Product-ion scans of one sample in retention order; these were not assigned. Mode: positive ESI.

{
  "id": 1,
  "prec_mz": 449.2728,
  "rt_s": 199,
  "mz": [89.062,89.070,103.041,133.082,177.113,193.048,194.059,221.149,232.123,237.076,263.153,281.098,284.190,308.163,413.187,428.198,431.194,432.194,439.251,439.767,447.749,449.268],
  "intensity": [44,43,57,153,75,702,66,51,38,174,72,52,48,39,50,47,328,55,82,48,54,999]
}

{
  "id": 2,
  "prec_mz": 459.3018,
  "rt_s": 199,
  "mz": [87.039,89.057,103.038,133.088,171.083,173.134,177.109,187.064,199.124,228.120,237.076,245.176,288.062,311.101,328.168,329.133,345.116,353.250,415.244,441.265,450.797,457.730],
  "intensity": [255,264,225,999,237,225,385,308,199,288,196,267,225,202,196,234,219,196,228,548,210,225]
}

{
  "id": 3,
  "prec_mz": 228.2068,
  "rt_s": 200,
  "mz": [149.025,149.060,157.140,183.156,187.953,199.926,209.155,228.207],
  "intensity": [747,555,878,585,838,757,999,424]
}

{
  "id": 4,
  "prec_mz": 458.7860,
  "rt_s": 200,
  "mz": [89.060,133.086,155.101,175.097,177.113,178.121,199.124,208.106,219.130,221.140,243.152,244.150,265.164,283.173,327.199,353.213,415.164,419.223,442.296,450.284,457.241,458.793],
  "intensity": [453,999,189,83,376,81,144,67,73,210,361,83,316,67,65,115,65,67,67,103,130,151]
}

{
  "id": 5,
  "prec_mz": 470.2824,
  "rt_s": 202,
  "mz": [89.058,101.061,133.087,133.107,145.102,161.117,177.108,193.049,222.138,240.111,261.134,265.177,277.092,305.163,337.112,364.212,412.119,413.273,459.290,461.261,461.755,462.272],
  "intensity": [719,233,621,307,223,225,999,307,269,206,396,348,212,271,274,255,258,296,554,760,491,329]
}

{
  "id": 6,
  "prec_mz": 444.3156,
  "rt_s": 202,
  "mz": [89.064,101.064,103.036,133.083,143.108,147.064,193.048,205.181,238.142,263.191,264.177,297.067,351.231,371.170,391.236,407.149,425.290,427.286,428.292,440.303,442.299,444.320],
  "intensity": [220,261,166,282,177,243,351,230,407,246,164,261,202,215,207,182,197,622,177,184,271,999]
}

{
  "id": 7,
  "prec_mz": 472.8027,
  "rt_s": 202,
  "mz": [80.053,89.062,102.069,103.041,103.076,131.076,133.087,147.061,166.095,177.115,195.048,199.125,228.119,251.900,265.164,267.174,289.155,414.299,427.279,457.377,461.763,465.783],
  "intensity": [166,236,316,213,115,156,475,114,148,999,170,311,125,126,119,115,152,119,200,156,248,197]
}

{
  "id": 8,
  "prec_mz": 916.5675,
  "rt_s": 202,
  "mz": [131.068,141.067,189.057,200.147,221.114,228.116,228.927,242.110,258.111,290.143,299.104,299.926,319.934,509.156,541.969,547.297,587.237,588.331,675.994,789.987,834.926,914.536],
  "intensity": [389,592,433,393,407,517,314,367,314,354,367,318,473,358,429,380,310,310,438,999,310,517]
}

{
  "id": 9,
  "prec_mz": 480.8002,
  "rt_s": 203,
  "mz": [89.059,89.080,131.069,133.087,134.090,175.097,177.110,178.110,179.135,199.125,221.139,243.150,249.173,254.138,265.166,295.159,397.251,441.276,450.773,472.287,472.785,480.800],
  "intensity": [645,116,149,999,198,170,637,165,111,149,187,220,108,95,282,104,97,110,109,570,109,300]
}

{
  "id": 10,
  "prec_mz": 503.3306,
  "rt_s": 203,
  "mz": [89.056,118.061,131.071,133.084,149.030,211.131,228.120,239.125,241.131,259.155,265.152,267.184,284.204,297.241,309.190,359.087,373.141,441.261,443.099,476.214,494.812,495.317],
  "intensity": [314,314,446,605,389,277,497,431,469,455,281,272,310,291,999,347,310,361,352,319,497,497]
}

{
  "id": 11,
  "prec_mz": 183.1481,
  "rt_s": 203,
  "mz": [97.965,126.089,141.955,149.096,156.131,157.140,159.970,161.102,179.113,183.144],
  "intensity": [453,256,911,365,319,239,999,193,248,554]
}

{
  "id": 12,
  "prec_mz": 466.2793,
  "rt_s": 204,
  "mz": [107.082,133.082,151.083,175.097,177.115,177.180,191.090,200.136,207.118,238.126,245.071,282.966,321.129,351.171,409.165,426.312,455.513,456.735,463.205,463.250,464.206,464.252],
  "intensity": [374,382,345,460,366,350,399,362,308,506,341,308,382,358,473,341,526,395,440,588,358,999]
}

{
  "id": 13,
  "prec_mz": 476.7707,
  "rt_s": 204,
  "mz": [133.084,135.085,193.049,196.067,201.163,209.138,237.080,237.114,310.202,345.002,368.200,394.257,412.269,413.155,433.109,441.228,441.253,446.885,457.315,458.213,468.746,475.225],
  "intensity": [210,193,999,140,129,157,153,174,176,136,187,144,187,180,134,197,136,165,138,142,172,221]
}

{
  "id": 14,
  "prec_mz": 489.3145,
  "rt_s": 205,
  "mz": [83.052,89.059,103.036,133.086,144.073,147.101,177.112,193.049,237.074,243.155,249.167,274.177,281.102,422.252,426.257,471.312,472.276,475.213,480.802,481.300,487.334,489.311],
  "intensity": [135,521,196,868,296,144,399,999,226,127,205,151,263,138,142,312,155,530,288,295,144,151]
}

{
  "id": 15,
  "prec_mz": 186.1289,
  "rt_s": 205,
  "mz": [75.024,100.933,107.085,113.027,145.100,158.117,161.964,163.111,167.054,181.122,186.131],
  "intensity": [47,230,172,376,205,202,202,999,75,160,642]
}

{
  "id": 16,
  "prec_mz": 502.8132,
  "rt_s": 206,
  "mz": [89.059,124.078,131.069,133.085,167.108,177.110,179.114,219.125,221.136,222.142,239.145,250.924,265.159,309.191,318.187,353.215,360.697,436.232,485.297,494.789,501.257,502.819],
  "intensity": [999,145,148,997,100,617,87,171,318,227,101,84,273,185,104,120,85,89,132,115,244,138]
}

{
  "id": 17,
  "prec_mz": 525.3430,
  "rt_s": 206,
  "mz": [131.065,133.085,177.115,240.130,309.197,317.095,333.066,355.215,383.133,385.049,420.250,446.997,464.250,468.078,471.270,479.240,484.804,485.320,494.814,502.806,518.262,523.281],
  "intensity": [390,432,426,432,414,493,999,414,487,469,487,609,469,420,378,457,372,445,627,372,585,396]
}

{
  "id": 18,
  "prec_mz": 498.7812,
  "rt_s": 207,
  "mz": [103.038,108.043,133.086,135.092,140.067,158.087,177.111,179.085,201.166,221.139,254.119,288.138,323.180,341.217,363.198,430.985,466.281,485.289,488.284,496.298,497.189,497.231],
  "intensity": [258,312,723,375,210,201,216,255,234,423,381,210,201,216,222,240,204,354,369,237,999,327]
}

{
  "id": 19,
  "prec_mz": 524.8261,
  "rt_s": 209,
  "mz": [87.040,89.060,102.065,103.039,103.074,111.072,133.086,173.078,177.111,187.096,221.137,229.878,243.150,252.174,267.182,317.721,339.719,372.961,388.251,510.348,522.266,523.260],
  "intensity": [171,228,136,105,132,143,999,151,548,121,348,105,135,97,100,144,130,114,99,104,160,147]
}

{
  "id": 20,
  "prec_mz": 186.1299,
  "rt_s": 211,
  "mz": [99.061,121.077,121.098,127.091,139.112,139.132,145.110,149.095,163.116,164.118,168.102,182.128,186.131],
  "intensity": [353,159,125,85,99,77,137,134,759,169,194,122,999]
}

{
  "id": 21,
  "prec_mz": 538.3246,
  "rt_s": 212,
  "mz": [89.062,117.090,130.085,133.084,135.098,141.095,177.113,193.051,195.135,215.134,221.140,228.116,243.149,321.131,323.144,325.131,335.185,435.287,498.997,519.698,534.265,538.330],
  "intensity": [389,338,206,999,219,196,376,201,249,257,269,201,338,264,219,224,226,280,198,264,252,648]
}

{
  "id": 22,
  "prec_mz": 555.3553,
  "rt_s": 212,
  "mz": [89.057,103.038,124.079,133.086,135.093,147.064,177.114,188.094,191.092,237.143,238.170,265.164,327.206,428.295,453.156,481.243,486.298,521.250,547.338,549.315,552.292,552.793],
  "intensity": [525,999,349,895,470,792,833,297,325,318,391,439,308,301,370,321,363,297,736,467,360,308]
}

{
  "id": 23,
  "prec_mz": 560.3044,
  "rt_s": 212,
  "mz": [89.058,90.063,91.070,102.064,103.039,133.085,134.090,149.023,151.101,168.109,175.096,177.112,193.058,205.143,221.136,243.148,245.189,265.165,316.129,495.881,503.305,531.334],
  "intensity": [813,116,143,115,147,996,270,130,122,147,350,999,223,124,754,111,163,162,223,117,120,122]
}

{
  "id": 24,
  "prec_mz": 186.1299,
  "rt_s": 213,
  "mz": [119.976,127.092,130.065,145.105,158.117,163.113,169.123,170.871,176.982,180.012,186.131],
  "intensity": [113,677,195,226,165,867,128,193,109,111,999]
}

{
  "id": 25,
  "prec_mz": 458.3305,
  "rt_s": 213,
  "mz": [101.060,115.076,133.082,147.081,147.101,155.096,177.119,182.964,199.126,205.138,210.996,263.191,282.196,366.133,423.278,426.141,441.255,441.302,442.300,442.330,442.383,458.327],
  "intensity": [159,176,291,225,799,272,344,200,196,431,181,230,157,159,200,215,204,999,230,342,198,610]
}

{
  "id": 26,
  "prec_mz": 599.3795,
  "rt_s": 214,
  "mz": [89.058,107.070,133.085,155.098,175.096,177.111,188.099,221.142,265.163,274.171,283.173,295.684,298.172,310.165,397.245,582.843,590.867,591.363,591.868,593.347,593.842,599.382],
  "intensity": [646,105,943,125,119,736,135,176,152,93,96,97,129,104,131,134,999,593,217,334,128,757]
}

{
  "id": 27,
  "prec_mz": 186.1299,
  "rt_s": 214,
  "mz": [79.049,112.075,127.101,130.120,135.089,145.103,161.970,163.115,168.102,181.122,181.952,186.131],
  "intensity": [48,237,101,42,159,124,178,999,115,161,121,716]
}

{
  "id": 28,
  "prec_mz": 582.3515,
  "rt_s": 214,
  "mz": [80.060,89.057,103.041,115.073,122.062,133.085,134.093,157.086,161.126,177.086,177.110,181.100,199.120,212.130,223.167,243.152,300.180,353.211,480.161,563.269,571.839,582.356],
  "intensity": [270,560,158,186,197,688,177,248,186,297,999,197,230,195,176,759,190,265,170,284,162,515]
}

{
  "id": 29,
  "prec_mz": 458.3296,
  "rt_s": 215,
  "mz": [89.060,101.058,107.074,127.079,133.093,145.084,187.130,205.149,209.140,230.151,250.176,251.162,263.184,266.207,307.208,315.069,397.219,416.214,441.310,455.298,456.288,458.332],
  "intensity": [198,167,178,138,184,143,147,184,138,189,130,151,129,134,202,136,195,173,999,140,220,538]
}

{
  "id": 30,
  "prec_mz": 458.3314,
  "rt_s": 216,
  "mz": [101.059,101.095,133.086,147.101,162.121,207.148,217.102,233.067,249.169,275.160,280.123,287.119,305.155,345.226,364.089,421.201,436.991,439.122,441.310,443.325,456.254,458.334],
  "intensity": [156,165,244,259,218,167,158,135,180,143,156,173,135,143,156,225,186,175,999,145,171,665]
}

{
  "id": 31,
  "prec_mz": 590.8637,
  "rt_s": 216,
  "mz": [87.045,103.039,133.086,163.097,169.091,177.115,183.104,193.118,221.140,237.059,243.143,296.191,330.157,337.190,343.696,361.173,387.003,397.252,447.859,458.896,545.255,588.273],
  "intensity": [292,552,999,236,329,270,295,236,379,357,462,226,267,236,233,239,254,220,230,285,233,285]
}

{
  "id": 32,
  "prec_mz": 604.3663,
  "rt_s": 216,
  "mz": [89.060,103.035,124.080,131.071,133.084,134.087,147.064,177.111,192.099,193.047,199.121,221.135,235.118,243.153,283.172,292.144,309.204,491.113,541.297,589.345,593.323,597.835],
  "intensity": [182,175,143,115,999,135,179,788,126,139,220,251,135,283,132,135,161,139,126,146,133,115]
}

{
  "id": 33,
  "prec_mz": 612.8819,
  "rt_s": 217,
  "mz": [80.054,103.035,129.102,133.084,147.063,155.097,177.114,191.124,217.107,221.134,235.105,287.232,379.168,405.171,421.242,424.258,440.764,459.284,475.293,504.307,601.230,604.854],
  "intensity": [252,205,224,999,193,245,404,197,207,409,233,188,200,243,243,231,250,200,224,224,214,257]
}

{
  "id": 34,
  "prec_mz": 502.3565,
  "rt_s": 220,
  "mz": [132.074,177.109,191.184,192.138,196.063,218.864,219.154,249.174,277.194,297.239,307.214,320.177,321.196,325.275,326.144,353.180,379.235,414.242,485.333,486.331,500.350,502.359],
  "intensity": [247,184,192,213,200,189,200,281,216,197,250,192,202,252,258,302,195,263,331,202,297,999]
}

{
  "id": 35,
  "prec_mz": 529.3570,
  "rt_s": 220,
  "mz": [133.094,147.097,179.116,191.128,240.110,249.171,301.018,302.945,317.249,319.199,323.088,323.121,353.191,391.252,429.169,436.738,482.213,495.267,509.395,526.259,526.397,529.357],
  "intensity": [298,325,302,353,261,999,275,289,422,325,500,280,284,243,376,266,243,289,257,261,788,298]
}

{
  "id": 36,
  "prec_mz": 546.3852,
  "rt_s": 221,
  "mz": [89.066,103.074,131.067,133.084,253.160,263.184,266.210,314.145,321.063,337.209,341.188,355.085,419.225,453.265,472.326,513.782,526.514,529.359,530.356,543.622,544.362,546.385],
  "intensity": [118,147,85,141,103,132,112,97,109,86,112,100,93,87,97,90,179,654,103,125,180,999]
}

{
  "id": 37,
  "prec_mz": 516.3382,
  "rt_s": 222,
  "mz": [87.042,95.082,102.065,117.052,147.053,160.094,237.075,246.149,298.703,299.173,307.190,330.946,385.691,387.144,397.251,424.814,442.247,469.992,472.017,499.312,503.245,516.338],
  "intensity": [320,182,147,248,194,152,157,248,157,173,246,168,152,161,239,211,173,157,173,428,222,999]
}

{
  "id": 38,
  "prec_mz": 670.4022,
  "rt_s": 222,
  "mz": [89.057,133.085,155.099,177.113,217.095,230.054,258.988,265.159,270.188,300.181,311.123,442.179,475.989,498.274,585.349,588.226,622.037,622.285,623.028,629.681,664.424,668.405],
  "intensity": [632,363,212,893,244,244,259,207,212,202,205,279,180,178,173,220,999,222,234,289,271,247]
}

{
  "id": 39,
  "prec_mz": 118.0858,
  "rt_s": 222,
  "mz": [117.092,118.086],
  "intensity": [148,999]
}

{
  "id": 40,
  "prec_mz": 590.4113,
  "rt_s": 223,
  "mz": [83.083,89.059,103.083,145.086,147.103,191.132,235.089,235.148,249.173,257.093,279.184,321.965,395.278,497.335,518.802,519.043,552.140,554.317,573.376,574.391,588.393,590.412],
  "intensity": [132,127,110,155,511,145,124,134,134,113,120,135,132,131,112,139,135,110,174,367,255,999]
}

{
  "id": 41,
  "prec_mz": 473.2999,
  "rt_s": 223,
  "mz": [81.083,103.035,111.073,131.075,133.086,166.096,168.106,177.113,195.092,210.115,215.127,235.153,244.148,259.158,283.144,292.963,300.853,306.163,387.140,399.147,455.316,459.278],
  "intensity": [600,481,472,422,467,573,394,999,390,990,889,394,509,522,541,367,490,376,394,412,495,522]
}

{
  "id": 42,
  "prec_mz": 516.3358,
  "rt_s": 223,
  "mz": [91.066,99.078,133.085,166.998,173.085,174.072,196.082,209.100,228.125,259.136,266.198,273.080,277.164,309.184,333.677,370.839,371.206,377.977,390.219,395.198,438.274,499.316],
  "intensity": [209,221,415,258,252,283,347,387,255,246,295,203,224,255,270,277,209,243,289,215,286,999]
}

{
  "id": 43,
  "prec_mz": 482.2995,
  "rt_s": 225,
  "mz": [89.059,99.076,102.067,120.080,133.087,146.092,155.097,159.090,173.088,177.111,178.126,199.136,212.135,221.135,252.081,282.188,299.061,300.910,391.204,409.180,411.261,434.085],
  "intensity": [999,123,165,162,471,234,308,172,183,388,128,240,162,246,134,108,105,114,109,125,106,126]
}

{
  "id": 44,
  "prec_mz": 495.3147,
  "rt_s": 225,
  "mz": [89.059,103.036,115.074,130.082,133.084,134.090,146.098,155.098,177.112,199.128,221.135,265.165,282.200,309.174,319.235,330.717,343.146,353.223,357.165,428.721,465.147,489.268],
  "intensity": [382,125,103,109,999,112,131,159,456,164,607,289,118,134,114,104,100,133,104,102,103,113]
}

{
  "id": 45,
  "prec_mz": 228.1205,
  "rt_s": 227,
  "mz": [182.124,188.955,195.135,211.134],
  "intensity": [513,999,904,891]
}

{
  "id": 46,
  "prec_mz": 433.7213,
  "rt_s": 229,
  "mz": [107.084,166.084,171.112,193.024,193.051,194.052,202.169,211.108,217.100,219.094,226.127,228.119,243.089,259.834,270.069,332.228,360.989,378.218,381.172,422.768,424.206,431.194],
  "intensity": [324,355,274,255,526,411,243,218,221,339,277,999,209,249,373,286,237,218,268,327,240,215]
}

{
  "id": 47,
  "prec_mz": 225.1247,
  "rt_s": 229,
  "mz": [85.101,98.982,147.082,159.966,160.125,179.143,182.966,196.091],
  "intensity": [358,999,185,156,208,182,264,172]
}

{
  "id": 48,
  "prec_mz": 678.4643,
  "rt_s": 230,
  "mz": [89.060,125.091,133.087,134.089,175.128,194.078,213.087,219.099,251.182,273.951,375.204,388.164,416.254,445.992,470.262,473.238,516.019,536.162,554.342,557.035,676.440,678.470],
  "intensity": [127,83,247,98,125,107,106,86,133,97,89,87,83,89,99,89,99,156,116,92,140,999]
}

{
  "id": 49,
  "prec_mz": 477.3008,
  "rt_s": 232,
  "mz": [131.069,133.114,155.098,177.111,193.050,194.050,195.090,199.126,217.133,221.142,237.077,262.111,277.095,283.138,331.017,389.167,407.224,415.046,460.221,474.349,475.225,477.304],
  "intensity": [162,150,139,104,999,159,148,159,114,110,507,198,125,153,139,170,159,127,167,135,107,886]
}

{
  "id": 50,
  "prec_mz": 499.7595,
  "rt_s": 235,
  "mz": [101.058,111.072,133.083,147.099,158.964,161.124,175.102,188.126,189.041,193.048,193.107,199.124,205.140,237.074,239.068,251.033,263.190,271.098,271.129,360.192,408.265,499.753],
  "intensity": [198,144,188,317,179,184,211,167,146,999,167,158,359,325,165,199,177,152,163,156,199,146]
}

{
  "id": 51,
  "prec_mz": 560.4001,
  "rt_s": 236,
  "mz": [89.057,147.106,159.121,161.124,168.978,177.056,219.151,237.175,293.107,354.221,355.195,376.164,428.317,500.322,513.213,543.369,544.379,545.369,555.291,557.822,558.381,560.396],
  "intensity": [114,108,138,145,120,104,99,155,108,95,101,95,106,143,103,538,113,120,101,121,239,999]
}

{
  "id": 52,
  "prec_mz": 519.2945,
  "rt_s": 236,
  "mz": [89.055,133.093,177.110,193.047,194.048,194.121,217.140,228.129,237.075,255.130,265.149,282.140,293.171,337.144,369.157,457.898,476.116,499.348,508.715,511.812,513.700,517.255],
  "intensity": [194,171,569,999,233,419,259,186,709,212,171,191,179,168,305,179,205,243,197,194,191,205]
}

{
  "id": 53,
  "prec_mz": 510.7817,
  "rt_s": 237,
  "mz": [97.065,131.068,133.086,177.114,193.049,203.124,205.146,206.134,226.092,228.127,262.118,291.157,305.167,306.139,377.152,392.210,401.003,402.864,412.007,480.228,491.322,495.741],
  "intensity": [355,772,383,497,999,379,312,308,327,402,312,563,312,412,502,549,322,436,374,412,436,478]
}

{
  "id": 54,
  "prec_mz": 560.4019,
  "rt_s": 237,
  "mz": [87.040,115.075,147.098,220.117,262.094,263.187,279.152,281.099,297.130,307.145,344.008,351.138,365.241,414.235,458.140,523.337,525.244,525.286,544.391,551.126,558.338,560.405],
  "intensity": [298,302,323,223,313,367,223,270,259,284,359,331,216,241,349,216,255,241,273,241,295,999]
}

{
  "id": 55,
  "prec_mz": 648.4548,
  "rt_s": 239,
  "mz": [103.074,133.084,147.097,147.112,155.099,158.138,177.109,188.107,191.131,198.090,207.172,234.931,237.075,243.148,254.144,307.212,353.151,454.922,573.993,588.216,631.432,648.455],
  "intensity": [222,597,169,145,176,158,540,191,151,208,235,158,185,222,167,167,145,162,152,147,206,999]
}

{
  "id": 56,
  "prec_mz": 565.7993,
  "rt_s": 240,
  "mz": [87.047,89.056,133.083,177.115,193.049,194.050,217.112,237.079,257.122,266.930,281.099,282.100,289.183,325.126,416.723,443.335,478.091,481.316,516.341,563.302,563.343,565.798],
  "intensity": [183,137,173,340,999,310,145,250,139,176,160,167,152,176,148,141,215,183,155,319,314,155]
}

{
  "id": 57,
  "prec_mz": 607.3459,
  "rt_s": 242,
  "mz": [89.092,133.084,134.088,170.079,177.119,193.051,221.139,226.109,233.077,237.075,326.120,335.134,361.197,403.170,441.217,445.236,456.117,581.128,598.825,599.281,601.294,604.427],
  "intensity": [439,276,280,295,424,999,288,367,250,851,231,238,322,375,371,246,280,284,462,295,288,639]
}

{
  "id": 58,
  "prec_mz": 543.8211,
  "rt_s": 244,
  "mz": [89.059,90.064,102.066,117.091,131.070,133.085,134.088,155.101,175.099,177.112,178.127,199.125,221.138,223.152,243.149,265.164,278.185,309.189,371.232,398.246,498.500,503.295],
  "intensity": [553,58,188,75,108,999,106,81,97,760,58,236,348,66,104,188,63,157,70,73,85,71]
}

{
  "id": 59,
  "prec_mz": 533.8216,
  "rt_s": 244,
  "mz": [87.042,89.059,90.062,102.067,124.079,131.067,133.086,134.088,149.136,155.099,159.102,177.109,179.121,199.124,221.138,265.161,294.140,296.194,327.205,371.220,415.256,460.900],
  "intensity": [241,506,151,109,115,95,999,188,99,109,111,430,113,210,183,87,86,86,169,194,99,89]
}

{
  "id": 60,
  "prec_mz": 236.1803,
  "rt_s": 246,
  "mz": [85.097,93.074,126.077,141.097,171.113,172.104,173.128,179.067,183.178,185.175,226.215,227.169,231.098],
  "intensity": [58,169,145,169,999,86,122,115,214,88,431,175,97]
}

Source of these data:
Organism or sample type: Homo sapiens
Mass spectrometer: maXis
Preparation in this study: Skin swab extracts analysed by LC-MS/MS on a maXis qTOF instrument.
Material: skin swab extract
Study: skin swabs
Repository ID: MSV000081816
